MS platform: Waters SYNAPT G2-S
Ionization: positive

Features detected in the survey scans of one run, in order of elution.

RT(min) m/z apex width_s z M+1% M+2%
17.78 474.458 4.1e2 8 - - -
17.78 720.522 4.0e2 11 - - -
17.78 512.404 3.5e2 19 - - -
17.78 703.494 2.9e2 15 - - -
17.78 727.212 2.8e2 20 - - -
17.78 800.581 2.4e2 7 - - -
17.80 522.583 5.0e2 10 - - -
17.80 304.055 5.0e2 22 - - -
17.80 552.629 2.7e2 9 - - -
17.82 539.153 5.0e2 8 - - -
17.82 729.532 3.0e2 13 - - -
17.84 526.420 2.7e2 9 - - -
17.84 417.119 2.5e2 30 - - -
17.84 253.041 2.3e2 6 - - -
17.84 199.177 2.2e2 29 - - -
17.85 803.237 3.0e2 34 - - -
17.85 268.974 2.2e2 8 - - -
17.87 494.192 2.8e2 9 - - -
17.87 505.099 2.6e2 7 - - -
17.87 789.879 2.6e2 23 - - -
17.89 247.035 4.6e2 11 - - -
17.89 207.029 3.3e2 31 - - -
17.89 726.507 2.6e2 12 - - -
17.89 764.624 2.5e2 17 - - -
17.89 297.041 2.4e2 23 - - -
17.90 149.024 5.3e2 13 - - -
17.90 302.099 3.0e2 12 - - -
17.90 342.011 3.0e2 34 - - -
17.90 745.539 2.9e2 32 - - -
17.90 360.381 2.7e2 13 - - -
17.90 195.183 2.4e2 15 - - -
17.90 381.243 2.2e2 7 - - -
17.92 522.587 4.5e2 8 - - -
17.92 277.098 4.2e2 7 - - -
17.92 726.214 4.0e2 25 - - -
17.92 837.219 3.9e2 35 - - -
17.92 792.657 3.8e2 11 1 55 -
17.92 332.301 3.1e2 27 - - -
17.92 704.537 2.9e2 12 - - -
17.92 603.521 2.4e2 13 - - -
17.92 615.446 2.3e2 23 - - -
17.94 423.157 4.5e2 13 - - -
17.94 729.541 4.3e2 53 - - -
17.94 725.210 3.7e2 6 - - -
17.94 275.100 2.7e2 22 - - -
17.96 327.374 3.5e2 60 - - -
17.96 815.587 3.4e2 16 - - -
17.96 306.301 3.3e2 25 - - -
17.96 135.078 2.2e2 12 - - -
17.97 488.503 4.7e2 9 - - -
17.97 181.167 4.5e2 11 - - -
17.97 148.995 3.6e2 10 - - -
17.97 402.403 3.0e2 10 - - -
17.97 767.484 2.8e2 9 - - -
17.97 351.106 2.4e2 7 - - -
17.99 741.485 5.1e2 11 - - -
17.99 614.162 4.5e2 9 - - -
17.99 164.968 4.1e2 14 - - -
17.99 557.084 3.2e2 18 - - -
17.99 705.607 2.9e2 10 - - -
17.99 634.098 2.5e2 38 - - -
17.99 489.307 2.4e2 26 - - -
18.01 403.091 4.7e2 38 - - -
18.01 331.052 3.6e2 14 - - -
18.01 373.178 2.7e2 44 - - -
18.04 709.110 4.1e2 10 - - -
18.04 266.997 2.7e2 8 - - -
18.04 445.284 2.4e2 18 - - -
18.05 332.349 2.9e2 14 - - -
18.05 635.404 2.6e2 13 - - -
18.07 547.348 2.4e2 18 - - -
18.07 180.967 2.2e2 9 - - -
18.09 488.498 4.7e2 29 - - -
18.09 577.356 2.3e2 8 - - -
18.10 327.376 2.8e2 10 - - -
18.10 374.373 2.3e2 14 - - -
18.12 709.119 3.5e2 9 - - -
18.12 409.174 2.6e2 11 - - -
18.12 429.084 2.6e2 7 - - -
18.12 242.279 2.5e2 14 - - -
18.12 571.584 2.3e2 11 - - -
18.12 277.101 2.3e2 6 - - -
18.14 334.129 3.7e2 22 - - -
18.14 692.579 2.9e2 10 - - -
18.16 326.960 3.0e2 20 - - -
18.16 529.507 2.9e2 49 - - -
18.16 687.556 2.8e2 9 - - -
18.16 214.251 2.5e2 14 - - -
18.16 637.293 2.3e2 18 - - -
18.17 278.097 2.7e2 15 - - -
18.17 351.107 2.6e2 9 - - -
18.19 503.323 3.0e2 27 - - -
18.21 332.301 4.2e2 13 - - -
18.22 409.177 2.7e2 17 - - -
18.22 542.551 2.5e2 13 - - -
18.24 639.266 3.3e2 9 - - -
18.24 782.149 3.1e2 6 - - -
18.24 283.083 2.8e2 6 - - -
18.24 196.940 2.6e2 74 - - -
18.24 473.129 2.6e2 12 - - -
